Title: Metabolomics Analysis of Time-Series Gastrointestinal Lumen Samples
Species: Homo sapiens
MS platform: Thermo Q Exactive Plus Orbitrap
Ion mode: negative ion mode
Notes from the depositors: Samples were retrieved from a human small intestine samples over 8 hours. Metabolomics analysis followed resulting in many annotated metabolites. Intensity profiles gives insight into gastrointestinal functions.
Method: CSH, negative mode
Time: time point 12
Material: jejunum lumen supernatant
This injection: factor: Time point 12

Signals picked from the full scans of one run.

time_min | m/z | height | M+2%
4.53 | 233.9230 | 2.0e5 | -
4.53 | 403.3053 | 1.6e5 | -
4.53 | 967.5502 | 1.4e5 | -
4.54 | 447.2168 | 1.6e5 | -
4.54 | 559.3057 | 1.0e5 | -
4.56 | 196.0236 | 1.1e5 | -
4.56 | 212.1335 | 1.0e6 | -
4.56 | 573.3729 | 1.9e5 | -
4.56 | 156.9957 | 1.2e5 | -
4.57 | 156.9418 | 2.6e5 | -
4.57 | 334.1055 | 1.3e5 | -
4.58 | 800.5427 | 2.9e5 | -
4.58 | 896.5611 | 1.6e5 | -
4.59 | 212.0924 | 4.2e5 | -
4.59 | 135.0342 | 2.6e5 | -
4.59 | 212.0514 | 2.2e5 | -
4.59 | 213.1332 | 1.7e5 | -
4.60 | 137.0259 | 2.4e5 | -
4.60 | 344.1342 | 2.1e5 | -
4.60 | 264.0155 | 1.3e5 | -
4.61 | 140.9997 | 8.2e5 | -
4.61 | 449.3107 | 6.8e5 | -
4.61 | 316.1030 | 1.4e5 | -
4.62 | 215.0032 | 4.1e5 | -
4.62 | 232.9782 | 3.0e5 | -
4.62 | 920.5610 | 2.4e5 | -
4.62 | 294.1782 | 1.1e5 | -
4.62 | 864.5741 | 8.2e5 | -
4.62 | 824.5428 | 4.2e5 | -
4.62 | 118.0282 | 2.0e5 | -
4.62 | 230.0478 | 1.8e5 | -
4.62 | 906.5451 | 1.8e5 | -
4.62 | 493.3588 | 1.4e5 | -
4.62 | 213.0863 | 1.2e5 | -
4.62 | 201.0241 | 1.1e5 | -
4.62 | 218.9624 | 1.0e5 | -
4.63 | 768.5380 | 1.3e5 | -
4.63 | 446.3547 | 1.3e5 | -
4.63 | 143.0697 | 1.1e5 | -
4.64 | 137.0258 | 2.2e5 | -
4.64 | 450.3129 | 1.6e5 | -
4.64 | 672.4131 | 1.2e5 | -
4.66 | 142.0394 | 1.1e5 | -
4.66 | 174.9522 | 9.1e5 | -
4.66 | 176.9478 | 3.7e5 | -
4.66 | 215.0811 | 1.4e5 | -
4.66 | 299.0050 | 1.2e5 | -
4.66 | 209.9333 | 1.1e5 | -
4.66 | 116.9708 | 9.9e4 | -
4.67 | 481.3287 | 1.0e6 | -
4.67 | 896.5606 | 2.2e5 | -
4.67 | 776.5426 | 1.5e5 | -
4.67 | 358.9448 | 1.4e5 | -
4.67 | 445.3674 | 1.2e5 | -
4.67 | 129.0904 | 1.1e5 | -
4.67 | 268.9003 | 1.1e5 | -
4.67 | 373.3128 | 1.0e5 | -
4.69 | 226.0894 | 1.8e5 | -
4.70 | 137.0258 | 1.8e5 | -
4.71 | 826.5584 | 9.0e5 | 18
4.71 | 483.3255 | 4.3e5 | -
4.71 | 922.5764 | 2.3e5 | -
4.71 | 220.0189 | 2.0e5 | -
4.71 | 908.5605 | 2.0e5 | -
4.71 | 750.5273 | 1.5e5 | -
4.71 | 446.2220 | 1.2e5 | -
4.71 | 672.4132 | 1.1e5 | -
4.71 | 383.1734 | 1.1e5 | -
4.71 | 583.3510 | 1.1e5 | -
4.72 | 445.3523 | 3.8e5 | -
4.72 | 212.0430 | 1.3e5 | -
4.72 | 137.0258 | 1.8e5 | -
4.73 | 212.0373 | 1.2e5 | -
4.74 | 846.6311 | 1.2e5 | -
4.74 | 226.0534 | 1.0e5 | -
4.75 | 135.0342 | 2.5e5 | -
4.75 | 212.0133 | 8.9e5 | -
4.76 | 887.5632 | 3.8e5 | -
4.76 | 314.9267 | 1.6e5 | -
4.76 | 119.0234 | 1.1e5 | -
4.76 | 358.9938 | 1.1e5 | -
4.77 | 175.9515 | 1.3e5 | -
4.77 | 212.0204 | 1.1e6 | -
4.77 | 135.0342 | 2.6e5 | -
4.77 | 451.3251 | 1.5e5 | -
4.78 | 449.3289 | 2.2e5 | -
4.78 | 121.0278 | 1.2e5 | -
4.79 | 800.5429 | 4.8e5 | -
4.79 | 896.5610 | 3.2e5 | -
4.79 | 761.5791 | 2.1e5 | -
4.80 | 802.5582 | 9.4e5 | 14
4.80 | 242.9842 | 1.1e5 | -
4.81 | 508.3476 | 3.1e5 | -
4.81 | 648.3691 | 2.3e5 | -
4.81 | 159.9740 | 2.0e5 | -
4.81 | 484.3277 | 1.9e5 | -
4.81 | 788.5424 | 1.8e5 | -
4.81 | 403.3052 | 1.6e5 | -
4.81 | 470.2665 | 1.2e5 | -
4.81 | 762.5821 | 1.1e5 | -
